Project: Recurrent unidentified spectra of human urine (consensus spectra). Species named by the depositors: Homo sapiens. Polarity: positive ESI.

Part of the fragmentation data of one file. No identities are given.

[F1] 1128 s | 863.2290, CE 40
     mass  Relative
===================
  193.054        44
  275.059       898
  293.070      1000
  317.070        44

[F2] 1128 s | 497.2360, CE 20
     mass  Relative
===================
   73.951        42
   92.933        25
  176.216        46
  213.028        51
  216.258        47
  219.837        28
  262.767        49
  373.125        45
  464.553        46
  489.809        25
  497.236      1000

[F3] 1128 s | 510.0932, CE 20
     mass  Relative
===================
  275.059        55
  293.032      1000
  294.040       120
  311.042       553
  333.131        99
  334.134       291
  334.202        82
  469.065        68
  469.157        45
  487.168       160

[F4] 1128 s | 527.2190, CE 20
     mass  Relative
===================
   80.905        42
   92.987        41
   94.079        44
  112.054        47
  220.099        40
  223.105        45
  283.085       998
  291.033        70
  301.097       552
  323.717        45
  327.086       112
  334.182        42
  352.347        46
  369.889        46
  383.081        75
  463.034        45
  527.218      1000

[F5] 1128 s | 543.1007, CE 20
     mass  Relative
===================
  178.215        65
  367.069      1000

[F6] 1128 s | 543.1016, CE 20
     mass  Relative
===================
  229.154        51
  367.069      1000

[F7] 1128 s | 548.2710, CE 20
     mass  Relative
===================
   55.962        53
   63.920        54
  107.919        51
  129.066       293
  178.214        75
  220.097       123
  241.130        55
  244.093        75
  287.938        49
  309.152        54
  331.972        61
  345.181       333
  372.186        53
  418.316        52
  420.215        54
  434.851        36
  525.338        55
  548.272      1000

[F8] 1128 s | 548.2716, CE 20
     mass  Relative
===================
   87.989        42
  129.066       318
  133.085        50
  141.897        45
  164.985        42
  220.097       138
  244.092        42
  291.687        47
  294.141        51
  295.129        49
  345.181       262
  368.860        43
  372.066        52
  372.185        66
  469.368        47
  503.306        45
  524.650        52
  548.271      1000

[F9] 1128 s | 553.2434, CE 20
     mass  Relative
===================
   63.071        17
   88.931        23
  175.131        23
  283.085       401
  298.053        21
  298.370        29
  301.096       234
  340.892        24
  377.189        26
  392.701        21
  487.009        24
  509.257        28
  553.243      1000

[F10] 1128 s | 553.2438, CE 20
     mass  Relative
===================
  110.952        24
  142.087        23
  145.857        25
  222.932        26
  244.202        15
  246.079        23
  253.951        21
  283.086       370
  301.096       226
  303.285        25
  305.223        23
  313.118        24
  355.422        23
  359.225        25
  377.191        26
  509.257        27
  536.217        23
  553.244      1000

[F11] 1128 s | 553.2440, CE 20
     mass  Relative
===================
   59.941        27
  119.866        29
  166.824        26
  214.243        31
  218.100        27
  250.845        29
  283.085       428
  292.708        24
  301.096       237
  324.115        36
  359.257        21
  470.339        28
  509.252        32
  533.145        24
  553.243      1000

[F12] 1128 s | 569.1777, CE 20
     mass  Relative
===================
  308.059       127
  393.148      1000
  569.181        41

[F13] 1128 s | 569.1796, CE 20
     mass  Relative
===================
  299.058        51
  308.060       141
  393.149      1000

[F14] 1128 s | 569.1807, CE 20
     mass  Relative
===================
  299.057        60
  308.059       127
  393.148      1000
  448.198        65

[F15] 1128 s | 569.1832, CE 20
     mass  Relative
===================
  137.818        44
  299.058       258
  308.059       140
  393.148      1000
  448.198       114

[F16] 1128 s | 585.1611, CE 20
     mass  Relative
===================
  172.183        43
  219.225        48
  328.122        43
  349.096       377
  367.069       230
  367.107      1000
  368.072       368
  379.747        40
  385.117       117
  386.079        46
  391.418        41
  409.117        41
  525.128       468

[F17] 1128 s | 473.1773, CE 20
     mass  Relative
===================
   61.040      1000
  191.107       617
  219.102       703
  237.113        93
  297.025        98
  297.041       550
  297.145       116
  297.168       168
  315.052       582

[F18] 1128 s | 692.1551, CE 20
     mass  Relative
===================
  301.058       106
  302.056      1000
  368.071        56

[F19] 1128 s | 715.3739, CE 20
     mass  Relative
===================
  117.866        22
  144.946        20
  160.168        40
  162.857        35
  168.907        33
  221.817        31
  277.731        28
  281.996        29
  286.202        36
  416.946        34
  419.918        33
  463.062        36
  502.433        41
  515.741        32
  671.781        38
  699.310        29
  715.373      1000

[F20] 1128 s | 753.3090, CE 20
     mass  Relative
===================
  178.225       103
  464.217       169
  560.971        43
  577.224        51
  577.277      1000
  640.250        52

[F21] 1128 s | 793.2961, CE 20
     mass  Relative
===================
   60.044       138
  160.043      1000
  162.055        87
  178.227        84
  190.050       486
  207.077        71
  216.139       235
  234.149       199
  321.091       270
  323.107        72
  366.114        57
  367.096        97
  392.170       167
  394.187       126
  410.180       241
  412.196       171
  428.192       102
  735.189        57

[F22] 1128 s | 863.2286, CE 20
     mass  Relative
===================
  275.059       259
  293.069       260
  361.058        44
  451.092        70
  511.164      1000

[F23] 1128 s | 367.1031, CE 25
     mass  Relative
===================
  144.981        68
  162.992        75
  191.071      1000

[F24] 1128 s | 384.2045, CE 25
     mass  Relative
===================
   62.899        13
   69.897        17
   89.060        14
   91.042         9
  129.029        20
  142.036        20
  178.228        35
  274.124        17
  296.046        26
  343.134        23
  351.118        17
  356.121        18
  366.140        17
  384.204      1000

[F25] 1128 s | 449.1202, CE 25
     mass  Relative
===================
  166.011        42
  176.969        56
  178.229       177
  213.055      1000
  262.074        43
  272.164        75
  273.044        90
  273.075        51
  273.168       172
  276.152        46
  315.108        54
  377.018        41
  382.891        44
  389.087       207
  436.875        49
  444.682        44

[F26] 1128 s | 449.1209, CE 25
     mass  Relative
===================
   55.976        54
   61.040        88
  176.970        98
  213.055      1000
  222.959        52
  232.224        56
  249.110        62
  269.068        67
  272.165       105
  273.044        89
  273.077        85
  273.111       190
  273.146        65
  273.168       173
  291.054        65
  308.734        51
  389.086        59
  400.843        54

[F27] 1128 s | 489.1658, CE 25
     mass  Relative
===================
   57.010        41
  277.113        63
  295.123       133
  303.045        43
  313.112        48
  313.133      1000
  324.077        74
  328.983        44
  331.144       679
  349.097       105
  367.106       230
  369.123        98
  383.137        71
  386.150        45
  402.065        45
  447.064        95
  489.167       161

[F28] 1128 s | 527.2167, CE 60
     mass  Relative
===================
   56.965        41
  185.049        73
  197.049        59
  213.080        67
  221.085       210
  223.064       503
  239.096       491
  241.075      1000
  257.106        96
  259.084       109
  263.036        44
  283.085       215
  301.097       104

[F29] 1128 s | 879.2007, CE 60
     mass  Relative
===================
  117.070        57
  191.016       567
  199.021        64
  201.036        99
  217.031        55
  263.037      1000

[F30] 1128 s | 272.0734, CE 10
     mass  Relative
===================
   59.089        52
   62.060        66
  100.079        56
  178.229       103
  185.985        57
  230.890       366
  231.069        65
  248.883       282
  248.901      1000
  249.080       291
  256.986        62
  266.912       180
  267.090        73

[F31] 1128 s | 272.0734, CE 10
     mass  Relative
===================
   87.121        45
  106.947        49
  178.227        74
  203.771        45
  230.891       392
  231.070        51
  244.803        51
  247.903        52
  248.883       142
  248.901      1000
  249.080       195
  254.141        43
  266.913        93
  267.091        69

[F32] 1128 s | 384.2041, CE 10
     mass  Relative
===================
   70.961         6
  105.967         6
  150.172         6
  178.226        25
  186.063         7
  195.081         7
  199.093         7
  208.076         8
  232.266         7
  247.745         7
  384.204      1000

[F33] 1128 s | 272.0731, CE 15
     mass  Relative
===================
   52.949        44
   62.060        89
  116.005        46
  220.907        59
  227.285        57
  230.891       468
  235.872        53
  235.951        48
  248.883       282
  248.901      1000
  249.025        55
  249.080       181
  266.887        50
  266.911       207

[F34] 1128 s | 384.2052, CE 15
     mass  Relative
===================
   54.033         6
   73.089         8
  133.170         9
  142.036        15
  149.861         6
  165.146         8
  178.225        13
  289.846         8
  343.133        11
  361.143        14
  384.204      1000

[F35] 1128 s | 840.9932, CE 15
     mass  Relative
===================
   57.009        57
   60.888        31
   97.934        60
  122.857        61
  147.188        66
  153.046        51
  178.227        93
  192.793        61
  198.986        56
  276.774        54
  353.945        54
  490.688        53
  528.383        58
  546.367        50
  576.345        46
  755.381        69
  840.993      1000

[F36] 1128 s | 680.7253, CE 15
     mass  Relative
===================
  149.854        43
  151.942        22
  189.918        24
  213.054        42
  233.223        47
  234.135        48
  264.263        42
  331.161        47
  430.831        36
  497.875        44
  527.110        35
  529.664        48
  680.724      1000

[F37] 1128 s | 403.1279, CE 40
     mass  Relative
===================
  227.095       165
  245.106      1000
  263.116       331
  287.116        83
  343.133        78
  361.143        42

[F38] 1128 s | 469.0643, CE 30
     mass  Relative
===================
  221.011        94
  233.070        54
  239.021       749
  247.027       188
  249.019       166
  249.042      1000
  267.053       112
  293.032       892
  293.137        91
  293.173       106
  294.040       310
  311.043       427
  311.117        44

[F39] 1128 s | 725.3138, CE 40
     mass  Relative
===================
  311.140      1000
  436.224        74

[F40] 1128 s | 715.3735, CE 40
     mass  Relative
===================
  171.201        41
  318.186        52
  336.204        46
  350.197        45
  385.079        41
  389.178        49
  446.974        45
  457.703        42
  479.720        46
  536.724        41
  581.065        43
  613.341        51
  657.367      1000
  668.179        47
  715.372       673

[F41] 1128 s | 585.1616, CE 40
     mass  Relative
===================
  334.074       136
  349.071        50
  349.096      1000
  352.083       225
  367.107       763
  368.072        63
  385.117        47

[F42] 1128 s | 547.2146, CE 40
     mass  Relative
===================
   61.040        73
  153.055       125
  178.214        46
  197.081      1000
  261.113        63
  293.139        64
  356.055       432
  371.080       194
  374.065       306
  389.090       118
  442.129        44

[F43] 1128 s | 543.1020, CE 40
     mass  Relative
===================
  174.990       133
  189.006       344
  196.954       120
  214.965       606
  256.996       290
  271.012       116
  283.011       137
  293.033       186
  295.048       126
  307.048       209
  308.056       281
  311.043       353
  321.064       289
  323.080       216
  325.058       242
  352.046       385
  367.069      1000
  441.126       139

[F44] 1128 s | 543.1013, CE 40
     mass  Relative
===================
  174.990       153
  189.006       395
  203.021       107
  214.965       120
  256.996       234
  271.012       177
  283.012       120
  285.028       108
  293.033       174
  307.048       176
  308.056       242
  311.043       305
  321.064       232
  323.078       209
  325.058       262
  326.066       124
  352.045       346
  367.069      1000

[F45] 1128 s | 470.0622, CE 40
     mass  Relative
===================
  220.030       503
  222.045       143
  249.032      1000
  250.041        75
  266.034        44
  268.051       117
  271.085        61
  308.045       358
  336.040        41

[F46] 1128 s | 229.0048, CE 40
     mass  Relative
===================
   81.070        66
   95.085        41
  115.982       124
  116.966        53
  140.977        64
  158.988      1000
  168.972        49
  186.115        53
  201.139       127

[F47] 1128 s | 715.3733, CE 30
     mass  Relative
===================
   50.969        33
   56.046        18
   56.985        32
   86.933        19
   93.051        37
  100.876        36
  178.229        56
  215.094        36
  263.040        35
  366.871        30
  384.189        30
  444.893        29
  643.690        31
  657.367       107
  709.633        36
  711.496        34
  715.373      1000

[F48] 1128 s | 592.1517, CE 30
     mass  Relative
===================
  263.128      1000
  264.131       103

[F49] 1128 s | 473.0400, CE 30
     mass  Relative
===================
   61.040        52
   85.029        77
  173.003        80
  186.992        54
  191.107       165
  205.040       186
  213.055        59
  233.035        70
  287.023        65
  297.137        84
  297.168      1000
  311.023        73
  315.016        53
  315.148       115
  329.034       124
  339.018       181
  357.029       354
  385.023       118

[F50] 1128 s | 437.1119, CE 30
     mass  Relative
===================
  235.099       200
  253.110       118
  261.077        90
  279.089      1000
  280.093        88
  289.074        54
  297.100       995
  298.104        94
  303.090       279
  307.085       106
  313.110        85
  321.100       239
  347.080        63
  357.100        52
  377.090       113

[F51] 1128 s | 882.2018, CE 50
     mass  Relative
===================
  194.014        76
  220.029      1000
  221.010        50
  222.045       270
  230.024        76
  239.022       499
  240.024       165
  247.026        95
  248.024       262
  249.017       114
  249.042       107
  250.041        97
  266.034       189
  268.051       203
  284.046        80
  294.027       257
  312.040        72
  674.740        54

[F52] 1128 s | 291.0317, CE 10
     mass  Relative
===================
  245.026         9
  250.040        19
  263.037       183
  265.052        58
  268.050        61
  273.185         9
  291.031      1000

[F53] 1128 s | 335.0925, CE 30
     mass  Relative
===================
  149.023        55
  175.043       118
  193.054       120
  220.029       672
  222.045       257
  240.025        67
  248.024       214
  249.080        61
  250.040       181
  266.035       190
  268.051       263
  271.045        62
  275.059      1000
  284.045        53
  289.055        65
  293.070       834
  294.030       322
  312.041        84

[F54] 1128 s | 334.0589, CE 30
     mass  Relative
===================
  193.016        81
  220.029       312
  221.011       141
  222.045       165
  229.027        99
  239.021      1000
  247.027       247
  248.024       112
  249.018       193
  249.042       352
  250.039        85
  263.021       101
  266.035        92
  268.051       146
  275.059       118
  293.032        90
  293.070       104
  294.030       166

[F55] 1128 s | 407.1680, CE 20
     mass  Relative
===================
  231.136         8
  367.069        10
  407.168      1000

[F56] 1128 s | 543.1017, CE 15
     mass  Relative
===================
  367.069      1000
  367.114        60

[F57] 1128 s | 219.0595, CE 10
     mass  Relative
===================
  159.117        86
  176.972       375
  177.967      1000
  179.054        44
  183.117        47
  188.059        94
  194.982        96
  195.978       248
  201.049        63
  201.127       106
  205.122        47
  210.054       406
  219.059       443

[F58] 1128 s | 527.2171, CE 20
     mass  Relative
===================
  283.085      1000
  301.096       497
  365.069        43
  383.079        40
  527.217       853

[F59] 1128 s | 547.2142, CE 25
     mass  Relative
===================
   61.040        89
  127.076        44
  185.081       171
  197.081      1000
  261.113        55
  293.139       766
  356.055        59
  371.080       516
  374.065        52
  389.089       423

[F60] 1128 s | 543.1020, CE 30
     mass  Relative
===================
  214.965        41
  321.063        63
  323.079        69
  367.069      1000
  367.114        51

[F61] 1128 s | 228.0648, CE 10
     mass  Relative
===================
  144.992       398
  163.003       268
  163.940       124
  165.000       121
  167.070       984
  168.074       142
  169.086        67
  183.117       410
  186.956      1000
  186.980       247
  187.071        82
  199.112       191
  205.031        82
  206.013       131
  209.117       110
  216.065       163
  224.023        89
  228.066       141

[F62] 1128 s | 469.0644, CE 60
     mass  Relative
===================
  116.985       130
  117.070        59
  180.008        70
  191.000        64
  193.016      1000
  201.021        55
  208.003        80
  217.016       389
  219.031       118
  220.040        50
  221.011        63
  229.027        81
  235.027        58
  239.021       453
  247.027        52
  248.035        75
  249.017        92
  263.022        89

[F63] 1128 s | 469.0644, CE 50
     mass  Relative
===================
  116.985        77
  193.016       556
  201.021        46
  203.036        73
  208.003        91
  217.016       233
  219.031       150
  221.011       136
  229.027       145
  239.021      1000
  247.026       193
  248.034        97
  249.017       224
  249.042       107
  263.022       177
  294.040       149

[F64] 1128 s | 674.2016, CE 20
     mass  Relative
===================
  277.051       793
  278.059       113
  318.054       404
  319.061       189
  328.074        89
  336.064       118
  338.095      1000
  339.099       107
  349.072       331
  356.106       108
  377.067       108
  378.127        94
  382.085       439
  390.075        99
  394.034       365
  434.065       894
  435.069       109
  452.076       116

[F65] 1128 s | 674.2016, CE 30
     mass  Relative
===================
  159.115        77
  220.017       170
  232.053        80
  233.061        74
  238.027       203
  260.048       290
  277.051      1000
  278.023        88
  278.058       130
  286.064       119
  294.106        73
  302.059        82
  318.054       595
  319.061       326
  331.062       152
  338.095       248
  349.072        83
  394.034        71

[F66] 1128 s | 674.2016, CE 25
     mass  Relative
===================
  220.016       137
  238.027       125
  260.048       150
  277.051      1000
  278.022        83
  278.058       134
  302.059        77
  318.053       598
  319.061       280
  331.061       117
  338.095       637
  347.056        90
  349.072       171
  356.106        85
  382.085        99
  390.075       130
  394.033       179
  434.065       349

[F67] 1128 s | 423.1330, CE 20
     mass  Relative
===================
  219.017        14
  235.100         6
  247.095        19
  247.131         8
  279.090        31
  297.101        18
  379.143        61
  382.064        13
  400.073        20
  423.133      1000

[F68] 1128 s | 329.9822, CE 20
     mass  Relative
===================
  237.908         9
  247.892         6
  265.903        20
  267.981         7
  285.992        58
  286.995         5
  289.927        10
  304.003        75
  305.006         6
  307.938         9
  329.982      1000

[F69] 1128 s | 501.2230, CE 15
     mass  Relative
===================
  473.216        47
  501.223      1000

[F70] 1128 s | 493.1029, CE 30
     mass  Relative
===================
  169.965       261
  192.022       535
  213.955       242
  231.966       341
  234.033       603
  248.012       227
  248.968       215
  260.049       730
  262.028       249
  270.033       218
  274.064       257
  277.051       256
  278.023       683
  278.059       513
  290.023       283
  318.054       699
  332.033      1000
  334.013       369

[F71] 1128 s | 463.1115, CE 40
     mass  Relative
===================
  146.995        53
  156.980       194
  174.990      1000
  184.986        56

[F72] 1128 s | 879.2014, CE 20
     mass  Relative
===================
  291.031      1000
  309.042       162
  467.063        60
  527.136       224

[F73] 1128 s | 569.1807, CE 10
     mass  Relative
===================
  308.059       277
  393.148       309
  569.180      1000

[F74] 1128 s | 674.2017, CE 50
     mass  Relative
===================
  119.084       481
  144.957       167
  159.115       692
  174.967       164
  175.019       212
  191.014       289
  192.022      1000
  193.030       521
  194.038       170
  214.043       551
  220.017       146
  232.017       146
  232.053       451
  233.061       432
  235.040       172
  237.020       582
  260.048       894
  277.051       192
